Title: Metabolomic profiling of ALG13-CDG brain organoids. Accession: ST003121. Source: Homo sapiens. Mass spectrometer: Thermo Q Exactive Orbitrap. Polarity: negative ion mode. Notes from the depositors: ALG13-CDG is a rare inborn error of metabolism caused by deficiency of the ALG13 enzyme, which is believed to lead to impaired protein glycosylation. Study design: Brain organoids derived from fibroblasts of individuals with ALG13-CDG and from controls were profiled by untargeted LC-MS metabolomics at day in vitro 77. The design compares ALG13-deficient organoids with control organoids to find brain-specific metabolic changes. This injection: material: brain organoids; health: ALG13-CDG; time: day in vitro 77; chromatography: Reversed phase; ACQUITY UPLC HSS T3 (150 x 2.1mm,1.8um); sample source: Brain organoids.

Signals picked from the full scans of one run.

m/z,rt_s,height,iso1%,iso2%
212.075,1902,5.0e7,-,-
212.075,1906,5.3e7,-,-
212.075,1908,5.2e7,-,-
212.075,1913,5.2e7,-,-
391.288,1919,3.1e7,20,3
115.921,1924,2.0e7,-,-
212.075,1925,5.3e7,-,-
115.921,1926,2.0e7,-,-
255.233,1926,1.5e8,18,1
115.921,1930,1.9e7,-,-
212.075,1942,5.5e7,-,-
212.075,1949,5.7e7,-,-
212.075,1951,5.5e7,-,-
212.075,1957,5.6e7,-,-
212.075,1963,5.7e7,-,-
212.075,1969,5.7e7,-,-
212.075,1978,5.8e7,-,-
212.075,1991,5.8e7,-,-
212.075,1999,6.0e7,-,-
212.075,2004,5.7e7,-,-
212.075,2014,6.0e7,-,-
212.075,2019,6.1e7,11,4
283.264,2020,2.8e7,19,2
212.075,2024,5.7e7,-,-
212.075,2031,5.7e7,-,-
212.075,2038,5.4e7,-,-
212.075,2043,5.5e7,-,-
212.075,2044,5.6e7,-,-
212.075,2050,5.1e7,-,-
115.921,2052,1.9e7,-,-
141.017,2053,2.0e7,-,-
141.017,2055,2.4e7,-,-
115.921,2055,2.3e7,-,-
141.017,2057,2.9e7,-,-
212.075,2058,5.3e7,-,-
212.075,2061,5.0e7,-,-
141.017,2061,4.5e7,-,-
115.921,2064,2.3e7,-,-
115.921,2067,2.6e7,-,-
141.017,2070,7.0e7,-,-
141.017,2072,8.9e7,-,-
115.921,2072,2.7e7,-,-
141.017,2076,1.3e8,-,-
141.017,2078,1.6e8,-,-
141.017,2081,1.6e8,5,-
223.020,2081,3.3e7,7,1
305.023,2081,3.3e7,9,2
115.921,2085,2.1e7,-,-
115.921,2089,2.1e7,-,-
141.017,2095,9.5e7,-,-
232.975,2108,3.4e7,6,1
217.003,2108,2.0e7,6,-
141.017,2118,3.2e7,-,-
141.017,2134,3.1e7,-,-
141.017,2140,2.3e7,-,-
141.017,2150,1.9e7,-,-
235.974,2158,2.7e7,-,-
234.976,2158,2.0e7,-,-
141.017,2159,2.1e7,-,-
